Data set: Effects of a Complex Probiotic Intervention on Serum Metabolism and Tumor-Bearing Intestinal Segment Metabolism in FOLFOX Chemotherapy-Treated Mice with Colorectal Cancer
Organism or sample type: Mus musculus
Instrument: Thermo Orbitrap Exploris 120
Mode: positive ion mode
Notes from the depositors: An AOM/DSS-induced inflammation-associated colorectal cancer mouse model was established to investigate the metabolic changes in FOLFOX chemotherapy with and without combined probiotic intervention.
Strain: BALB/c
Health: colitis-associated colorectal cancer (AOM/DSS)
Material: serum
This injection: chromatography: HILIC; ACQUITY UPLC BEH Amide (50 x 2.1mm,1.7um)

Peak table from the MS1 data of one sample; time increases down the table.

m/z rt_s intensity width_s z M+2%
342.170 158 2.7e5 3 - -
132.095 158 2.5e5 3 - -
207.207 158 2.3e5 3 - -
249.061 158 1.9e5 3 - -
374.139 158 1.5e5 3 - -
303.065 158 9.9e4 5 - -
265.035 158 9.2e4 3 - -
588.186 158 7.4e4 3 - -
284.071 158 7.4e4 3 - -
226.091 158 6.8e4 9 - -
570.283 158 6.2e4 10 - -
136.124 158 7.4e5 5 - -
198.974 158 3.4e5 3 - -
132.107 158 2.7e5 3 - -
155.010 158 2.2e5 3 - -
345.188 158 2.0e5 3 - -
248.043 158 1.8e5 4 - -
132.095 158 1.7e5 8 - -
214.948 158 1.3e5 3 - -
233.089 158 1.1e5 6 - -
232.103 158 8.8e4 4 - -
255.119 158 8.7e4 9 - -
229.086 158 7.5e4 3 - -
167.048 159 2.7e5 5 - -
242.100 159 2.4e5 4 - -
147.117 159 1.2e5 8 - -
612.182 159 7.5e4 8 - -
348.206 159 6.6e4 3 - -
571.460 159 6.1e4 6 - -
227.162 159 5.6e4 40 - -
273.121 160 2.7e6 3 1 -
220.118 160 1.7e6 3 1 -
230.242 160 1.6e6 3 1 -
104.112 160 1.4e6 6 1 32
216.054 160 6.7e5 3 - -
222.183 160 3.0e5 3 - -
104.117 160 1.9e5 6 - -
202.107 160 1.8e5 3 - -
200.077 160 1.7e5 3 - -
476.277 160 9.2e4 7 - -
331.203 160 8.3e4 3 - -
261.181 160 1.9e6 3 - -
266.203 160 1.4e6 3 - -
244.221 160 1.4e6 3 1 -
283.163 160 1.0e6 3 - -
148.114 160 4.2e5 9 - -
104.114 160 4.0e5 7 - -
209.092 160 2.7e5 5 - -
149.125 160 2.1e5 3 - -
165.099 160 2.0e5 3 - -
282.177 160 1.9e5 3 - -
182.058 160 1.8e5 3 - -
459.250 160 1.4e5 9 1 -
234.027 160 7.9e4 3 - -
126.136 160 7.3e4 3 - -
192.065 160 6.7e4 3 - -
191.150 160 6.5e4 3 - -
246.181 160 6.2e4 3 - -
338.149 161 3.3e5 3 - -
202.155 161 2.2e5 3 - -
292.198 161 1.5e5 3 - -
234.127 161 1.5e5 3 - -
337.187 161 1.1e5 4 - -
307.122 161 9.6e4 3 - -
452.277 161 9.1e4 9 - -
172.119 161 8.4e4 4 - -
308.160 161 6.4e4 3 - -
102.128 161 5.7e4 7 - -
89.115 162 1.9e6 6 - -
176.139 162 7.3e5 6 1 -
417.240 162 1.7e5 8 1 -
435.250 162 1.3e5 8 - -
457.232 162 5.7e4 7 - -
202.118 163 1.1e6 7 1 -
180.978 163 1.5e5 8 - -
291.105 163 1.1e5 3 - -
206.150 163 1.1e5 7 - -
166.051 163 8.7e4 13 - -
273.135 163 6.9e4 4 - -
213.063 163 2.5e5 5 - -
116.107 163 1.8e5 4 - -
229.037 163 1.7e5 4 - -
252.052 163 1.2e5 4 - -
159.113 163 9.4e4 11 - -
349.166 163 8.1e4 6 - -
104.992 163 7.8e4 6 - -
178.086 164 1.3e6 4 1 -
117.048 164 9.8e5 10 - -
72.081 164 8.6e5 5 - -
230.070 164 4.9e5 4 - -
223.084 164 3.3e5 5 - -
176.071 164 3.3e5 8 - -
342.170 164 3.0e5 3 - -
193.097 164 2.0e5 9 - -
214.092 164 2.0e5 5 - -
152.079 164 1.6e5 6 - -
301.143 164 1.6e5 3 - -
271.096 164 1.4e5 9 - -
158.081 164 1.3e5 4 - -
252.102 164 1.2e5 4 - -
401.287 164 1.1e5 3 - -
276.048 164 1.1e5 5 - -
260.053 164 1.0e5 4 - -
87.093 164 9.8e4 3 - -
182.075 164 9.8e4 6 - -
176.066 164 9.5e4 8 - -
157.975 164 8.7e4 12 - -
261.108 164 8.5e4 3 - -
312.155 164 8.3e4 3 - -
337.142 164 8.1e4 4 - -
80.049 164 7.9e4 4 - -
236.074 164 7.9e4 6 - -
393.239 164 7.0e4 7 - -
288.180 164 7.0e4 3 - -
70.029 164 6.8e4 6 - -
288.253 164 6.8e4 4 - -
148.039 164 6.1e4 5 - -
250.038 164 5.8e4 8 - -
566.344 164 5.7e4 7 - -
293.078 164 5.4e4 8 - -
140.002 165 2.3e6 17 1 -
130.086 165 2.2e6 10 1 19
152.071 165 8.9e5 4 - -
165.051 165 8.6e5 16 - -
158.012 165 6.3e5 17 - -
108.056 165 6.0e5 12 - -
394.114 165 4.1e5 4 - -
98.975 165 4.0e5 23 - -
199.001 165 3.3e5 17 - -
223.108 165 2.9e5 4 - -
142.035 165 2.9e5 24 1 19
124.024 165 2.0e5 14 - -
199.101 165 1.7e5 6 - -
81.045 165 1.1e5 18 - -
353.088 165 1.1e5 3 - -
131.081 165 1.1e5 5 - -
171.092 165 6.4e4 8 - -
143.995 165 6.2e4 20 - -
174.112 165 6.0e4 4 - -
181.028 165 1.1e6 17 - -
150.112 165 7.5e5 3 - -
113.071 165 4.9e5 10 - -
411.050 165 4.1e5 3 - -
427.024 165 3.5e5 3 - -
533.151 165 2.9e5 3 - -
268.129 165 2.6e5 3 - -
110.071 165 2.4e5 17 - -
169.076 165 2.2e5 14 - -
323.000 165 1.8e5 6 - -
243.984 165 1.5e5 3 - -
212.074 165 1.2e5 3 - -
87.055 165 9.7e4 11 - -
228.010 165 9.0e4 3 - -
191.081 166 2.0e6 7 1 -
74.096 166 8.2e5 23 - -
70.065 166 7.9e5 13 - -
276.180 166 7.4e5 3 - -
277.089 166 5.5e5 3 - -
231.134 166 5.3e5 3 - -
83.060 166 5.0e5 20 - -
177.135 166 4.2e5 3 - -
174.079 166 4.0e5 6 - -
349.073 166 3.0e5 3 - -
365.047 166 2.6e5 3 - -
260.074 166 2.6e5 6 - -
175.086 166 2.6e5 12 - -
97.076 166 2.3e5 20 - -
98.071 166 2.2e5 19 - -
517.174 166 2.1e5 3 - -
172.063 166 2.0e5 5 - -
174.055 166 1.6e5 10 - -
97.040 166 1.6e5 13 - -
125.071 166 1.5e5 19 - -
200.997 166 1.3e5 22 - -
192.113 166 1.3e5 7 - -
136.062 166 1.2e5 18 - -
206.093 166 1.0e5 8 - -
170.129 166 1.0e5 10 - -
185.071 166 9.2e4 8 - -
260.176 166 9.0e4 4 - -
225.207 166 8.5e4 10 - -
166.097 166 7.4e4 8 - -
139.123 166 6.9e4 8 - -
350.112 166 6.8e4 7 - -
105.066 166 6.6e4 3 - -
122.071 166 5.5e4 4 - -
220.108 167 2.6e6 9 1 -
233.063 167 1.8e6 4 1 -
253.116 167 1.8e6 3 - -
196.023 167 1.7e6 3 - -
191.105 167 9.2e5 6 1 -
161.071 167 9.0e5 5 - -
89.071 167 8.9e5 10 - -
269.090 167 6.9e5 3 - -
203.081 167 6.7e5 10 1 -
221.042 167 3.9e5 3 - -
84.081 167 3.7e5 18 - -
165.066 167 3.1e5 17 - -
249.037 167 2.9e5 6 - -
148.097 167 2.8e5 3 - -
332.134 167 2.7e5 6 - -
129.066 167 2.7e5 13 - -
86.060 167 2.7e5 3 - -
237.098 167 2.6e5 8 - -
302.160 167 2.2e5 3 - -
112.087 167 2.0e5 18 - -
146.081 167 1.9e5 3 - -
379.064 167 1.9e5 9 - -
112.062 167 1.7e5 15 - -
150.078 167 1.6e5 3 - -
145.076 167 1.6e5 5 - -
302.064 167 1.6e5 8 - -
162.055 167 1.5e5 7 - -
144.113 167 1.4e5 19 - -
126.990 167 1.4e5 10 - -
128.082 167 1.2e5 12 - -
304.061 167 1.2e5 6 - -
126.066 167 1.0e5 12 - -
99.055 167 9.8e4 12 - -
177.070 167 9.0e4 7 - -
261.040 167 8.5e4 3 - -
192.089 167 7.0e4 6 - -
331.061 167 6.3e4 5 - -
250.178 167 6.1e4 5 - -
180.049 167 2.1e6 5 - -
230.139 167 1.9e6 3 - -
246.095 167 7.9e5 4 - -
359.124 167 5.1e5 14 1 -
111.017 167 4.9e5 7 - -
286.090 167 3.0e5 8 - -
262.069 167 2.1e5 4 - -
288.087 167 1.6e5 14 - -
386.124 167 1.6e5 14 - -
266.172 167 1.3e5 7 - -
245.066 167 1.2e5 5 - -
198.021 167 1.1e5 3 - -
548.161 167 9.5e4 3 - -
252.157 167 8.1e4 5 - -
289.072 167 7.0e4 5 - -
155.118 167 6.9e4 10 - -
216.134 167 6.6e4 9 - -
224.113 168 1.5e6 3 - -
239.100 168 1.4e6 3 - -
566.143 168 1.4e6 3 1 18
402.057 168 6.6e5 3 - -
492.089 168 6.0e5 3 - -
267.095 168 5.9e5 3 - -
430.316 168 5.2e5 3 - -
206.102 168 4.6e5 3 - -
85.028 168 4.2e5 3 - -
363.090 168 4.1e5 7 - -
255.074 168 4.0e5 3 - -
244.079 168 3.3e5 13 - -
115.061 168 3.1e5 3 - -
98.035 168 2.9e5 3 - -
307.026 168 2.6e5 7 - -
301.061 168 2.6e5 3 - -
283.069 168 2.5e5 3 - -
438.034 168 1.9e5 3 - -
189.074 168 1.8e5 3 - -
265.592 168 1.8e5 3 - -
585.097 168 1.7e5 3 - -
422.056 168 1.7e5 3 - -
364.177 168 1.6e5 3 - -
197.104 168 1.2e5 3 - -
188.091 168 1.2e5 3 - -
424.051 168 1.2e5 3 - -
421.029 168 1.2e5 3 - -
347.150 168 1.1e5 5 - -
490.084 168 9.9e4 3 - -
494.078 168 9.2e4 3 - -
187.079 168 8.9e4 3 - -
412.054 168 8.8e4 3 - -
291.033 168 8.6e4 5 - -
100.112 168 7.4e4 10 - -
487.034 168 6.9e4 5 - -
462.077 169 2.6e6 3 1 -
282.013 169 2.0e6 3 - -
435.058 169 1.8e6 3 1 32
279.039 169 1.6e6 6 1 -
220.557 169 1.3e6 3 - -
383.116 169 1.2e6 6 1 -
323.040 169 1.1e6 4 1 -
282.087 169 1.1e6 3 - -
263.061 169 1.0e6 5 1 -
278.574 169 8.0e5 3 2 -
419.080 169 7.3e5 3 - -
244.058 169 7.3e5 3 - -
384.101 169 6.7e5 3 - -
266.036 169 6.3e5 3 - -
140.068 169 5.6e5 5 - -
281.071 169 5.3e5 3 - -
446.099 169 5.3e5 3 - -
294.068 169 5.1e5 3 - -
291.564 169 4.9e5 3 - -
191.039 169 4.6e5 3 - -
380.108 169 4.4e5 3 - -
192.055 169 4.3e5 3 - -
116.047 169 4.0e5 3 - -
400.569 169 3.6e5 3 - -
219.018 169 3.6e5 4 - -
459.102 169 3.5e5 5 - -
587.131 169 3.4e5 3 - -
348.078 169 3.2e5 4 - -
421.077 169 2.9e5 3 - -
386.146 169 2.7e5 5 - -
158.996 169 2.5e5 5 - -
300.024 169 2.4e5 3 - -
283.085 169 2.1e5 3 - -
239.017 169 2.1e5 3 - -
528.141 169 2.0e5 3 - -
307.062 169 2.0e5 3 - -
143.019 169 1.9e5 3 - -
296.021 169 1.8e5 4 - -
600.093 169 1.8e5 3 - -
309.049 169 1.7e5 3 - -
182.033 169 1.7e5 4 - -
293.571 169 1.6e5 3 - -
342.035 169 1.5e5 3 - -
145.050 169 1.4e5 3 - -
323.082 169 1.4e5 3 - -
439.073 169 1.4e5 3 - -
184.046 169 1.3e5 5 - -
107.049 169 1.2e5 10 - -
254.994 169 1.2e5 3 - -
142.976 169 1.1e5 5 - -
260.139 169 9.3e4 4 - -
403.105 169 8.9e4 3 - -
188.543 169 8.2e4 3 - -
457.162 169 7.6e4 12 - -
238.191 169 6.8e4 8 - -
151.039 169 4.5e5 3 - -
399.080 169 3.2e5 5 - -
184.003 169 2.7e5 4 - -
245.149 169 2.7e5 7 - -
156.042 169 2.5e5 5 - -
364.055 169 2.3e5 3 - -
154.026 169 1.6e5 3 - -
252.134 169 1.4e5 3 - -
339.060 169 1.4e5 4 - -
158.972 169 1.3e5 14 - -
265.116 169 8.7e4 5 - -
287.093 169 8.1e4 7 - -
315.087 169 8.1e4 7 - -
88.087 169 6.3e4 9 - -
288.155 169 6.3e4 5 - -
113.046 169 5.5e4 5 - -
552.330 170 9.7e5 3 - -
274.570 170 9.5e5 3 - -
278.076 170 8.3e5 5 - -
212.114 170 3.0e5 3 - -
117.102 170 2.8e5 7 - -
294.050 170 2.7e5 5 - -
229.155 170 1.3e5 3 - -
549.803 171 1.5e6 3 - -
277.089 171 1.3e6 3 - -
259.115 171 8.6e5 3 - -
541.815 171 7.4e5 3 - -
392.105 171 7.3e5 7 - -
122.081 171 7.2e5 13 - -
524.096 171 6.2e5 3 - -
256.094 171 6.2e5 5 - -
114.066 171 5.5e5 19 - -
102.055 171 5.1e5 5 - -
530.829 171 5.0e5 3 - -
348.134 171 3.7e5 4 - -
293.063 171 3.5e5 5 - -
184.073 171 3.1e5 5 - -
274.274 171 2.9e5 19 - -
275.089 171 2.9e5 3 - -
151.058 171 2.9e5 3 - -
103.087 171 2.2e5 4 - -
148.043 171 2.0e5 3 - -
319.103 171 1.9e5 3 - -
87.026 171 1.6e5 3 - -
266.150 171 1.5e5 5 - -
74.060 171 1.3e5 38 - -
183.113 171 1.3e5 17 - -
330.098 171 1.2e5 5 - -
198.124 171 1.0e5 17 - -
161.128 171 8.6e4 6 - -
175.119 171 2.7e6 13 1 -
430.162 171 2.7e5 14 - -
346.223 171 2.6e5 3 - -
116.082 171 1.8e5 6 - -
197.140 171 8.8e4 10 - -
148.097 172 1.3e6 3 - -
120.048 172 1.2e6 12 - -
221.092 172 1.2e6 7 1 -
239.100 172 9.2e5 3 - -
246.134 172 7.0e5 4 - -
121.040 172 6.7e5 3 - -
140.047 172 5.1e5 3 - -
255.074 172 4.1e5 2 - -
144.982 172 3.2e5 11 - -
249.085 172 2.8e5 5 - -
297.121 172 2.3e5 5 - -
217.118 172 2.2e5 2 - -
115.087 172 1.8e5 13 - -
265.058 172 1.7e5 11 - -
